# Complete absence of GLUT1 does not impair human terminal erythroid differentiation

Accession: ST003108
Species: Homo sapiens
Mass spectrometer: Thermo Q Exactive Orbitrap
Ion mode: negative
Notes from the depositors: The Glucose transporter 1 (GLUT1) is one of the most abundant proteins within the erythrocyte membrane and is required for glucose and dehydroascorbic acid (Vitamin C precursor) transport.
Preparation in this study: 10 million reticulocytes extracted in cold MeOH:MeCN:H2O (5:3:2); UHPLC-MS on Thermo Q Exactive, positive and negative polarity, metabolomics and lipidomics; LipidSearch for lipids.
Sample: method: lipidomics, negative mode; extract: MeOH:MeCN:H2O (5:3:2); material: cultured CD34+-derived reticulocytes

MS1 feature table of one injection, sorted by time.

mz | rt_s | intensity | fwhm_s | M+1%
295.2278 | 3 | 8.1e3 | 4 | -
251.1514 | 4 | 1.1e4 | 10 | -
135.0188 | 4 | 8.2e3 | 4 | -
223.0820 | 4 | 1.1e4 | 2 | -
219.0882 | 5 | 1.1e4 | 6 | -
165.9340 | 5 | 9.1e3 | 3 | -
153.0911 | 5 | 9.7e3 | 5 | -
258.1356 | 6 | 8.2e3 | 5 | -
163.8866 | 6 | 1.0e4 | 7 | -
200.0926 | 6 | 9.5e3 | 9 | -
301.1666 | 6 | 8.7e3 | 3 | -
195.9052 | 6 | 8.7e3 | 3 | -
256.1201 | 7 | 9.6e3 | 3 | -
165.0772 | 7 | 9.3e3 | 3 | -
196.8539 | 7 | 8.0e3 | 3 | -
137.8907 | 7 | 8.6e3 | 2 | -
1178.1780 | 7 | 1.3e4 | 8 | -
245.8241 | 7 | 9.7e3 | 5 | -
172.0611 | 8 | 9.3e3 | 7 | -
149.0458 | 8 | 8.8e3 | 5 | -
165.0853 | 8 | 1.0e4 | 5 | -
283.0287 | 8 | 8.6e3 | 6 | -
969.1901 | 8 | 9.1e3 | 6 | -
181.0611 | 8 | 8.7e3 | 2 | -
210.0880 | 9 | 1.1e4 | 9 | -
187.0091 | 9 | 1.1e4 | 3 | -
239.1287 | 9 | 9.7e3 | 9 | -
227.0928 | 9 | 9.5e3 | 5 | -
232.1198 | 9 | 9.3e3 | 4 | -
175.1331 | 9 | 9.2e3 | 3 | -
133.0759 | 9 | 8.1e3 | 3 | -
198.0770 | 9 | 1.0e4 | 9 | -
218.9987 | 9 | 9.1e3 | 2 | -
237.9162 | 9 | 9.0e3 | 5 | -
299.0439 | 9 | 8.3e3 | 4 | -
207.0881 | 10 | 9.5e3 | 5 | -
191.1070 | 10 | 9.2e3 | 3 | -
214.0982 | 10 | 9.2e3 | 4 | -
310.1773 | 10 | 8.7e3 | 5 | -
265.1557 | 10 | 8.4e3 | 4 | -
1158.1696 | 10 | 1.1e4 | 2 | -
214.1444 | 10 | 1.1e4 | 5 | -
894.1568 | 10 | 9.6e3 | 4 | -
199.8503 | 10 | 9.3e3 | 5 | -
223.0821 | 11 | 1.2e4 | 4 | -
267.1352 | 11 | 1.0e4 | 5 | -
258.1356 | 11 | 9.4e3 | 3 | -
177.9672 | 11 | 9.3e3 | 4 | -
225.1492 | 11 | 9.1e3 | 6 | -
288.1817 | 11 | 9.0e3 | 3 | -
895.1557 | 11 | 8.8e3 | 2 | -
141.0546 | 12 | 1.4e4 | 9 | -
176.0920 | 12 | 1.1e4 | 2 | -
442.9926 | 20 | 1.4e5 | 4 | -
320.9714 | 21 | 1.6e5 | 5 | -
448.0036 | 21 | 7.0e4 | 5 | -
145.0970 | 22 | 1.1e5 | 10 | -
335.0896 | 22 | 6.3e4 | 8 | -
343.1057 | 22 | 1.0e5 | 4 | -
223.0715 | 22 | 7.3e4 | 3 | -
132.0555 | 22 | 4.9e4 | 49 | -
305.0788 | 22 | 4.6e4 | 4 | -
1026.1641 | 22 | 4.2e4 | 7 | -
306.9608 | 22 | 3.7e4 | 7 | -
182.0927 | 22 | 3.4e4 | 40 | -
171.0054 | 22 | 3.1e4 | 4 | -
315.0988 | 23 | 5.6e4 | 3 | -
317.9765 | 23 | 5.1e4 | 48 | -
365.0316 | 23 | 4.7e4 | 8 | -
611.1448 | 23 | 4.5e4 | 9 | -
184.9848 | 23 | 3.5e4 | 12 | -
270.0031 | 23 | 2.7e4 | 6 | -
131.0814 | 23 | 2.6e4 | 13 | -
166.0976 | 23 | 4.5e4 | 49 | -
207.1133 | 23 | 4.4e4 | 100 | -
269.0812 | 23 | 3.6e4 | 14 | -
188.0822 | 23 | 3.4e4 | 50 | -
234.1246 | 23 | 3.3e4 | 44 | -
220.1088 | 23 | 3.2e4 | 43 | -
203.0932 | 23 | 2.6e4 | 44 | -
158.9381 | 24 | 1.1e5 | 25 | -
316.9789 | 24 | 3.6e4 | 25 | -
206.0929 | 24 | 3.1e4 | 48 | -
606.0745 | 24 | 2.3e4 | 9 | -
176.9350 | 24 | 2.2e4 | 7 | -
194.0452 | 24 | 2.1e4 | 3 | -
267.0657 | 24 | 1.1e5 | 19 | -
211.9287 | 24 | 6.1e4 | 45 | -
311.0446 | 24 | 3.4e4 | 6 | -
299.0064 | 25 | 6.1e4 | 24 | -
162.0663 | 25 | 3.3e4 | 52 | -
399.9797 | 25 | 3.1e4 | 10 | -
152.0343 | 25 | 2.7e4 | 3 | -
132.8666 | 25 | 2.4e4 | 24 | -
219.1246 | 25 | 1.8e4 | 42 | -
166.0612 | 25 | 1.6e4 | 49 | -
283.0287 | 26 | 6.6e4 | 22 | -
134.0347 | 26 | 2.7e4 | 51 | -
254.0896 | 26 | 2.4e4 | 11 | -
164.0707 | 26 | 2.1e4 | 29 | -
137.0345 | 26 | 1.9e4 | 50 | -
246.1013 | 26 | 1.7e4 | 19 | -
304.0612 | 26 | 1.6e4 | 12 | -
583.3603 | 26 | 8.7e4 | 7 | 38
136.0392 | 26 | 8.3e4 | 5 | -
141.0111 | 26 | 3.4e4 | 8 | -
462.2863 | 26 | 2.2e4 | 2 | -
129.0908 | 26 | 7.3e4 | 104 | -
253.1446 | 26 | 2.3e4 | 5 | -
226.1195 | 26 | 1.8e4 | 55 | -
192.9579 | 27 | 5.7e4 | 33 | -
512.2687 | 27 | 2.7e4 | 3 | -
198.0879 | 27 | 1.6e4 | 7 | -
237.1125 | 27 | 3.9e4 | 3 | -
213.9258 | 27 | 2.2e4 | 42 | -
162.8924 | 28 | 1.6e5 | 45 | -
156.8938 | 28 | 9.3e4 | 46 | -
168.0017 | 28 | 9.1e4 | 9 | -
239.0706 | 28 | 3.1e4 | 16 | -
126.0548 | 28 | 2.7e4 | 82 | -
231.0904 | 28 | 2.6e4 | 24 | -
133.0395 | 28 | 2.4e4 | 57 | -
501.3045 | 28 | 1.9e4 | 19 | -
210.1130 | 28 | 1.5e4 | 6 | -
175.0616 | 28 | 1.4e4 | 5 | -
303.0555 | 28 | 1.3e4 | 2 | -
159.8928 | 28 | 1.1e5 | 42 | -
161.8930 | 28 | 6.6e4 | 41 | -
180.9227 | 28 | 3.4e4 | 16 | -
209.1541 | 28 | 2.8e4 | 5 | -
146.0812 | 28 | 1.8e4 | 50 | -
628.3471 | 28 | 1.8e4 | 3 | -
223.0756 | 29 | 4.9e4 | 17 | -
303.1215 | 29 | 2.8e4 | 3 | -
166.0395 | 29 | 2.5e4 | 5 | -
202.0288 | 29 | 2.1e4 | 7 | -
215.1283 | 29 | 1.5e4 | 7 | -
151.0389 | 29 | 2.5e4 | 7 | -
376.1403 | 30 | 4.1e4 | 4 | -
327.1815 | 30 | 2.6e4 | 4 | -
202.9390 | 30 | 1.7e4 | 30 | -
204.9034 | 30 | 6.3e4 | 41 | -
138.0185 | 30 | 5.8e4 | 5 | -
269.1760 | 30 | 4.9e4 | 4 | -
177.0912 | 30 | 3.1e4 | 4 | -
257.1757 | 30 | 3.1e4 | 5 | -
239.1282 | 30 | 1.2e4 | 11 | -
249.0549 | 30 | 1.2e4 | 4 | -
267.1714 | 30 | 1.1e4 | 4 | -
160.8917 | 31 | 1.1e5 | 45 | -
237.0715 | 31 | 1.2e4 | 6 | -
373.0451 | 31 | 9.6e3 | 3 | -
238.8699 | 31 | 1.7e4 | 30 | -
370.0693 | 31 | 2.9e4 | 4 | 52
361.1294 | 31 | 1.8e4 | 4 | -
178.0614 | 31 | 1.5e4 | 35 | -
170.0926 | 31 | 1.3e4 | 4 | -
201.9402 | 31 | 1.3e4 | 28 | -
173.0712 | 31 | 1.3e4 | 2 | -
561.9081 | 31 | 1.2e4 | 8 | -
158.8921 | 32 | 6.0e4 | 41 | -
240.8706 | 32 | 2.4e4 | 27 | -
212.9271 | 32 | 1.9e4 | 42 | -
283.1554 | 32 | 1.9e4 | 6 | -
421.1506 | 32 | 1.8e4 | 3 | -
132.9223 | 32 | 1.3e4 | 4 | -
256.8657 | 32 | 1.2e4 | 6 | -
241.1086 | 32 | 1.2e4 | 23 | -
329.2336 | 33 | 2.1e4 | 4 | -
237.8711 | 33 | 1.9e4 | 17 | -
246.1248 | 33 | 1.3e4 | 7 | -
164.8945 | 33 | 7.0e4 | 44 | -
329.1433 | 33 | 2.1e4 | 4 | -
142.0861 | 33 | 1.2e4 | 3 | -
201.0213 | 33 | 1.1e4 | 4 | -
436.2061 | 33 | 1.1e4 | 5 | -
162.0551 | 34 | 1.5e5 | 4 | -
279.1603 | 34 | 2.6e4 | 4 | -
601.3234 | 34 | 2.0e4 | 3 | -
234.8722 | 34 | 1.3e4 | 4 | -
241.1192 | 34 | 1.3e4 | 26 | -
241.1445 | 34 | 1.2e4 | 6 | -
201.9038 | 34 | 4.0e4 | 45 | -
176.9801 | 34 | 3.8e4 | 27 | -
215.1647 | 34 | 2.3e4 | 9 | -
253.1446 | 34 | 1.2e4 | 3 | -
282.2519 | 34 | 9.5e3 | 3 | -
191.1071 | 35 | 1.2e4 | 4 | -
378.2415 | 35 | 1.1e4 | 2 | -
209.1541 | 35 | 2.4e4 | 7 | -
656.3421 | 35 | 1.4e4 | 2 | -
252.0738 | 35 | 1.3e4 | 6 | -
134.0599 | 35 | 1.2e4 | 5 | -
142.0498 | 35 | 1.7e4 | 94 | -
153.0910 | 35 | 1.5e4 | 37 | -
182.9496 | 35 | 1.2e4 | 8 | -
200.9030 | 36 | 2.4e4 | 40 | -
277.1445 | 36 | 5.5e4 | 5 | -
141.0215 | 36 | 2.6e4 | 10 | -
238.9124 | 37 | 1.1e4 | 6 | -
271.1090 | 37 | 3.4e4 | 4 | -
178.9774 | 37 | 1.4e4 | 34 | -
213.1128 | 37 | 1.3e4 | 26 | -
202.9026 | 37 | 4.5e4 | 43 | -
205.1591 | 37 | 2.2e4 | 5 | -
253.0975 | 37 | 2.0e4 | 4 | -
265.1808 | 37 | 1.9e4 | 6 | -
213.9079 | 37 | 1.3e4 | 28 | -
198.0879 | 37 | 1.1e4 | 17 | -
341.1089 | 37 | 1.1e4 | 6 | -
1178.1774 | 37 | 1.1e4 | 5 | -
309.1709 | 38 | 1.3e5 | 4 | 18
206.9055 | 38 | 2.8e4 | 43 | -
291.1604 | 38 | 2.0e4 | 5 | -
278.1496 | 38 | 1.1e4 | 2 | -
745.1393 | 38 | 1.4e4 | 23 | -
203.9040 | 39 | 2.5e4 | 42 | -
1117.2124 | 39 | 1.2e4 | 12 | -
243.1600 | 40 | 1.4e4 | 8 | -
210.1130 | 40 | 1.3e4 | 14 | -
251.1401 | 40 | 1.0e4 | 4 | -
195.1384 | 40 | 1.2e4 | 5 | -
191.1071 | 40 | 1.1e4 | 7 | -
561.9084 | 40 | 8.9e3 | 2 | -
268.9831 | 41 | 4.1e4 | 5 | -
427.0256 | 41 | 9.4e3 | 2 | -
343.2127 | 41 | 2.7e4 | 5 | -
184.1084 | 41 | 1.0e4 | 2 | -
225.1605 | 42 | 1.4e4 | 24 | -
174.9332 | 42 | 1.3e4 | 10 | -
206.9419 | 42 | 1.1e4 | 7 | -
132.0443 | 42 | 1.1e4 | 5 | -
178.0866 | 42 | 9.5e3 | 5 | -
225.1104 | 42 | 8.4e4 | 4 | -
157.0609 | 42 | 1.6e4 | 58 | -
241.0846 | 42 | 1.4e4 | 3 | -
299.1864 | 42 | 1.4e4 | 2 | -
198.8509 | 42 | 1.2e4 | 15 | -
167.1180 | 42 | 1.0e4 | 2 | -
165.0548 | 42 | 1.5e4 | 9 | -
312.9731 | 42 | 1.4e4 | 4 | -
145.0760 | 43 | 1.0e4 | 2 | -
204.0258 | 43 | 8.5e3 | 3 | -
327.1814 | 44 | 1.8e4 | 4 | -
893.1561 | 44 | 1.5e4 | 12 | -
221.1039 | 44 | 1.2e4 | 24 | -
260.1406 | 44 | 1.3e4 | 21 | -
192.8530 | 44 | 1.3e4 | 29 | -
247.1702 | 44 | 3.9e4 | 6 | -
257.0762 | 44 | 1.4e4 | 3 | -
378.2414 | 44 | 1.3e4 | 11 | -
140.0818 | 45 | 2.0e4 | 64 | -
255.0791 | 45 | 3.6e4 | 5 | -
204.9398 | 45 | 2.0e4 | 53 | -
131.0353 | 45 | 1.9e4 | 41 | -
266.1512 | 45 | 1.5e4 | 33 | -
175.0616 | 45 | 1.3e4 | 18 | -
216.1137 | 45 | 1.2e4 | 19 | -
207.1246 | 45 | 1.0e4 | 3 | -
194.0929 | 46 | 3.7e4 | 47 | -
464.3018 | 46 | 2.9e4 | 3 | -
211.1446 | 46 | 2.8e4 | 94 | -
221.1291 | 46 | 2.8e4 | 136 | -
162.9389 | 46 | 1.6e4 | 35 | -
187.1080 | 46 | 9.9e3 | 2 | -
239.1284 | 46 | 9.7e3 | 7 | -
236.1403 | 46 | 4.3e4 | 63 | -
250.1196 | 46 | 2.5e4 | 52 | -
246.1248 | 46 | 1.7e4 | 23 | -
238.1195 | 46 | 1.5e4 | 27 | -
261.1355 | 46 | 1.4e4 | 31 | -
238.1559 | 46 | 1.3e4 | 24 | -
201.0770 | 46 | 1.2e4 | 24 | -
170.0926 | 46 | 1.2e4 | 12 | -
243.1348 | 46 | 1.2e4 | 16 | -
156.0557 | 46 | 1.1e4 | 12 | -
245.1400 | 46 | 1.1e4 | 9 | -
131.0814 | 46 | 1.1e4 | 5 | -
176.0920 | 46 | 1.1e4 | 4 | -
223.1196 | 46 | 1.1e4 | 6 | -
198.0768 | 46 | 1.0e4 | 5 | -
159.0554 | 46 | 9.6e3 | 11 | -
876.1462 | 46 | 1.3e4 | 5 | -
134.8956 | 47 | 1.6e4 | 9 | -
175.1331 | 47 | 8.5e3 | 5 | -
152.0343 | 47 | 1.4e4 | 13 | -
289.1669 | 47 | 1.3e4 | 9 | -
176.9593 | 47 | 1.1e4 | 4 | -
143.0451 | 49 | 1.1e5 | 80 | -
153.1023 | 49 | 1.1e5 | 96 | 10
149.0709 | 49 | 1.1e5 | 74 | -
127.0864 | 49 | 8.5e4 | 57 | -
231.1752 | 49 | 7.7e4 | 5 | -
176.0821 | 49 | 6.2e4 | 60 | -
169.0973 | 49 | 6.2e4 | 69 | -
151.0866 | 49 | 5.9e4 | 68 | -
125.0708 | 49 | 5.9e4 | 57 | -
130.0398 | 49 | 5.8e4 | 72 | -
165.0660 | 49 | 4.7e4 | 63 | -
139.0865 | 49 | 4.4e4 | 84 | -
148.0505 | 49 | 4.2e4 | 46 | -
204.1137 | 49 | 3.7e4 | 53 | -
135.0552 | 49 | 3.7e4 | 58 | -
193.0975 | 49 | 3.6e4 | 77 | -
202.0980 | 49 | 3.1e4 | 51 | -
255.1349 | 49 | 3.0e4 | 96 | -
147.0553 | 49 | 2.9e4 | 63 | -
196.1085 | 49 | 2.7e4 | 45 | -
146.0712 | 49 | 2.7e4 | 45 | -
159.0666 | 49 | 2.7e4 | 43 | -
161.0710 | 49 | 2.5e4 | 51 | -
171.0663 | 49 | 2.4e4 | 69 | -
174.0664 | 49 | 2.1e4 | 51 | -
193.1088 | 49 | 2.1e4 | 42 | -
189.0773 | 49 | 2.0e4 | 42 | -
144.0556 | 49 | 1.9e4 | 42 | -
213.1240 | 49 | 1.9e4 | 61 | -
180.1133 | 49 | 1.8e4 | 45 | -
237.1241 | 49 | 1.7e4 | 60 | -
145.0509 | 49 | 1.7e4 | 36 | -
173.0711 | 49 | 1.6e4 | 26 | -
275.1514 | 49 | 1.6e4 | 39 | -
249.1355 | 49 | 1.5e4 | 35 | -
195.0769 | 49 | 1.4e4 | 30 | -
267.1715 | 49 | 1.3e4 | 23 | -
204.0774 | 49 | 1.3e4 | 5 | -
188.0921 | 49 | 1.2e4 | 12 | -
160.0969 | 49 | 1.2e4 | 12 | -
229.1189 | 49 | 1.2e4 | 5 | -
214.1081 | 49 | 9.1e3 | 5 | -
163.0867 | 49 | 5.8e4 | 77 | -
197.0925 | 49 | 4.4e4 | 69 | -
179.0817 | 49 | 3.7e4 | 71 | -
223.1085 | 49 | 1.7e4 | 55 | -
252.1354 | 49 | 1.6e4 | 31 | -
284.1617 | 49 | 1.5e4 | 62 | -
166.0395 | 49 | 1.2e4 | 20 | -
206.1293 | 49 | 1.2e4 | 11 | -
240.1352 | 49 | 1.1e4 | 17 | -
314.0782 | 49 | 1.1e4 | 18 | -
218.1294 | 49 | 1.1e4 | 5 | -
294.1791 | 49 | 1.1e4 | 2 | -
152.0454 | 49 | 1.0e4 | 4 | -
210.8484 | 49 | 8.0e4 | 32 | -
247.1199 | 49 | 1.6e4 | 22 | -
514.2844 | 50 | 4.2e4 | 4 | 32
232.1785 | 50 | 1.3e4 | 3 | -
178.0866 | 50 | 1.0e4 | 5 | -
161.0822 | 50 | 1.0e4 | 4 | -
160.0871 | 50 | 9.3e3 | 6 | -
327.1814 | 51 | 1.8e4 | 4 | -
134.0712 | 51 | 1.2e4 | 18 | -
151.0389 | 51 | 1.1e4 | 5 | -
168.1133 | 51 | 1.9e4 | 48 | -
141.0214 | 51 | 1.3e4 | 6 | -
167.1180 | 51 | 1.2e4 | 4 | -
251.1401 | 51 | 1.2e4 | 10 | -
225.1492 | 51 | 1.1e4 | 10 | -
271.2279 | 51 | 9.1e3 | 3 | -
271.1915 | 52 | 1.8e4 | 7 | -
157.0508 | 52 | 1.7e4 | 49 | -
378.2414 | 52 | 1.2e4 | 6 | -
1178.1783 | 52 | 1.1e4 | 4 | -
229.1190 | 52 | 1.1e4 | 7 | -
243.1600 | 52 | 1.0e4 | 7 | -
297.1707 | 52 | 9.8e3 | 2 | -
235.9782 | 52 | 4.4e4 | 25 | -
165.1024 | 52 | 2.4e4 | 101 | -
169.0609 | 52 | 1.9e4 | 54 | -
263.1514 | 52 | 1.5e4 | 50 | -
132.0443 | 52 | 1.3e4 | 9 | -
165.0772 | 52 | 9.3e3 | 5 | -
180.0770 | 53 | 2.3e4 | 45 | -
253.1556 | 53 | 9.9e3 | 13 | -
295.1553 | 53 | 1.4e4 | 3 | -
893.1556 | 53 | 1.2e4 | 10 | -
299.0439 | 53 | 1.1e4 | 6 | -
158.0713 | 53 | 9.2e3 | 2 | -
143.0814 | 54 | 1.4e4 | 30 | -
286.1662 | 54 | 1.2e4 | 16 | -
245.1401 | 54 | 1.0e4 | 6 | -
251.1650 | 54 | 3.3e4 | 5 | -
167.1068 | 54 | 1.5e4 | 11 | -
273.1355 | 54 | 1.2e4 | 6 | -
176.0920 | 54 | 1.1e4 | 5 | -
191.1071 | 54 | 9.9e3 | 3 | -
206.9419 | 54 | 9.6e3 | 4 | -
177.9673 | 54 | 8.5e3 | 2 | -
212.1036 | 54 | 3.9e4 | 97 | -
209.1541 | 54 | 2.2e4 | 5 | -
405.2645 | 54 | 1.7e4 | 3 | -
174.9332 | 54 | 1.4e4 | 12 | -
195.1384 | 54 | 1.2e4 | 14 | -
128.0704 | 54 | 1.2e4 | 16 | -
233.1042 | 54 | 1.2e4 | 19 | -
298.0466 | 54 | 1.1e4 | 7 | -
145.0760 | 54 | 1.0e4 | 9 | -
239.1650 | 54 | 8.5e3 | 4 | -
138.0742 | 55 | 9.9e3 | 2 | -
288.1816 | 55 | 1.1e4 | 3 | -
